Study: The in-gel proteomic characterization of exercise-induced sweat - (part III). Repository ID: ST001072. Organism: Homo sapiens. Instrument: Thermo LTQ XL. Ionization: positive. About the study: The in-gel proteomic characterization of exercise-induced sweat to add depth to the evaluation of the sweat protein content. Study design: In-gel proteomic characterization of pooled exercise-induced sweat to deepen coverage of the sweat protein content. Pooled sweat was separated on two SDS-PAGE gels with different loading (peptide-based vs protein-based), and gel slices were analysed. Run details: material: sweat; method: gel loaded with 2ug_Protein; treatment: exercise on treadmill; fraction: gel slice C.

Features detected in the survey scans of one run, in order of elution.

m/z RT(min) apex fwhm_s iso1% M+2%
1079.524 32.20 4.4e5 27 59 -
691.333 32.20 3.9e5 27 - -
648.291 32.20 2.5e5 35 - -
804.417 32.20 2.2e5 27 - -
736.386 32.20 2.1e5 27 - -
607.343 32.20 1.8e5 27 26 -
475.744 32.20 1.5e5 27 59 -
588.278 32.20 1.1e5 35 23 -
630.281 32.20 9.9e4 27 - -
934.462 32.20 9.1e4 18 - -
506.296 32.20 9.1e4 35 - -
540.265 32.20 8.4e4 27 - -
642.319 32.30 3.2e5 26 113 -
900.409 32.30 2.7e5 26 - -
962.975 32.30 2.0e5 21 70 -
733.344 32.30 1.4e5 21 48 -
975.477 32.30 7.9e4 21 46 -
846.428 32.30 7.5e4 21 - -
667.569 32.41 5.7e5 35 - -
667.319 32.41 4.5e5 21 110 -
875.924 32.54 2.4e5 24 93 -
671.073 32.54 1.3e5 51 - -
767.370 32.68 9.3e4 25 94 -
1000.448 32.81 1.1e5 33 75 -
818.921 32.95 3.6e5 25 - -
769.038 32.95 1.3e5 25 107 -
661.496 32.95 8.7e4 25 - -
661.296 32.95 8.6e4 25 - -
844.412 33.09 1.6e5 24 - -
844.163 33.09 1.1e5 24 - -
460.287 33.23 7.6e5 23 - -
644.683 33.23 7.3e5 23 99 -
483.764 33.23 5.9e5 23 63 -
389.250 33.23 2.4e5 23 - -
820.433 33.23 1.9e5 23 - -
439.229 33.23 1.9e5 35 - -
559.355 33.23 1.7e5 23 - -
687.347 33.23 1.5e5 40 - -
617.334 33.23 1.1e5 23 - -
749.877 33.35 1.4e5 21 - -
